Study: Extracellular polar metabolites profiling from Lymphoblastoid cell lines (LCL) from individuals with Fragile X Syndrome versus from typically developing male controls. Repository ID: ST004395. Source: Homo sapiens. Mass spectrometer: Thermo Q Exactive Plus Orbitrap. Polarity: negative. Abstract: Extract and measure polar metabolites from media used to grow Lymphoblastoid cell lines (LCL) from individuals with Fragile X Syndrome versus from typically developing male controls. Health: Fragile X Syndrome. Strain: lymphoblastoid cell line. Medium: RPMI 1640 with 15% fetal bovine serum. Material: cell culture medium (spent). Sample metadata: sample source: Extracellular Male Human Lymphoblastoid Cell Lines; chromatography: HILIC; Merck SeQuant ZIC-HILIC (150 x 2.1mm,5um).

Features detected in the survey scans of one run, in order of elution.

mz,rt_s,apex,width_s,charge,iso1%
151.039,129,1.1e5,9,-,-
135.038,129,9.0e4,36,-,-
579.391,129,8.0e4,9,1,41
241.181,129,5.8e4,10,-,-
353.233,129,5.1e4,10,-,-
113.023,129,5.1e4,6,-,-
324.432,129,4.6e4,4,-,-
313.119,129,4.4e4,7,-,-
236.078,129,2.4e5,6,-,-
253.145,129,8.1e4,7,-,-
320.102,131,2.6e5,17,2,33
272.124,131,2.1e5,8,2,27
169.123,131,1.6e5,9,-,-
185.118,131,9.0e4,35,-,-
173.118,131,8.2e4,6,-,-
480.310,131,6.3e4,10,-,-
96.044,131,5.7e4,27,-,-
199.133,131,4.3e4,6,-,-
280.637,131,4.2e4,10,-,-
432.312,131,5.6e4,9,-,-
418.069,132,2.4e5,7,-,-
407.221,132,8.6e4,11,-,-
143.070,132,8.1e4,191,-,-
199.006,132,7.1e4,6,-,-
231.006,132,6.1e4,7,-,-
445.296,132,4.7e4,10,-,-
166.040,132,4.4e4,6,-,-
437.268,132,2.2e5,9,1,21
273.133,132,2.2e5,9,2,32
389.027,132,1.1e5,6,-,-
463.284,132,4.6e4,10,-,-
74.006,134,2.8e5,6,-,-
396.087,134,2.6e5,6,1,26
171.059,134,1.9e5,7,-,-
355.074,134,1.8e5,6,1,20
435.252,134,1.5e5,14,-,-
158.060,134,1.4e5,9,-,-
417.074,134,1.4e5,6,-,-
582.342,134,1.3e5,9,1,35
193.048,134,1.3e5,7,-,-
174.055,134,6.7e4,9,-,-
99.055,134,5.5e4,7,-,-
431.022,134,5.2e4,4,-,-
689.173,134,7.4e4,7,1,27
395.066,134,5.2e4,7,-,-
296.082,134,5.0e4,9,-,-
419.072,134,5.0e4,6,-,-
409.236,135,3.3e5,12,1,24
117.033,135,2.7e5,9,-,-
100.998,135,1.4e5,6,-,-
114.037,135,1.3e5,10,-,-
474.134,135,1.1e5,7,1,30
97.003,135,9.8e4,33,-,-
106.048,135,8.5e4,27,-,-
106.043,135,8.3e4,10,-,-
288.620,135,7.4e4,7,-,-
168.040,135,7.3e4,11,-,-
155.045,135,6.9e4,19,-,-
72.992,135,6.7e4,13,-,-
178.073,135,6.5e4,7,-,-
492.127,135,6.1e4,13,-,-
199.081,135,5.9e4,6,-,-
149.009,135,5.8e4,7,-,-
139.061,135,5.6e4,13,-,-
329.233,135,5.0e4,14,-,-
570.342,135,4.7e4,10,1,24
316.097,135,4.4e4,4,-,-
436.255,135,4.4e4,13,-,-
117.020,136,2.0e5,13,-,-
277.018,136,1.6e5,7,1,14
155.107,136,1.4e5,10,-,-
115.014,136,1.2e5,16,-,-
236.038,136,8.6e4,6,-,-
305.097,136,8.5e4,10,-,-
106.036,136,8.4e4,10,-,-
93.044,136,8.0e4,30,-,-
135.944,136,7.6e4,19,-,-
187.081,136,7.5e4,32,-,-
84.019,136,7.0e4,17,-,-
288.255,136,6.3e4,7,-,-
215.068,136,6.3e4,12,-,-
151.070,136,6.0e4,9,-,-
122.054,136,5.2e4,6,-,-
180.041,136,5.1e4,9,-,-
663.194,136,4.3e4,6,-,-
118.926,136,4.3e4,13,-,-
120.032,136,4.2e4,13,-,-
494.326,137,5.4e4,9,1,24
281.060,138,1.9e5,7,2,24
407.038,138,1.5e5,6,1,28
163.075,138,1.1e5,7,-,-
246.077,138,5.9e4,7,-,-
273.125,138,4.5e4,6,-,-
351.033,138,1.8e5,6,1,22
615.232,139,3.8e5,5,1,34
329.094,139,2.3e5,7,1,22
392.090,139,1.2e5,7,1,16
107.049,139,1.0e5,11,-,-
115.920,139,8.3e4,10,-,-
329.650,139,7.3e4,4,-,-
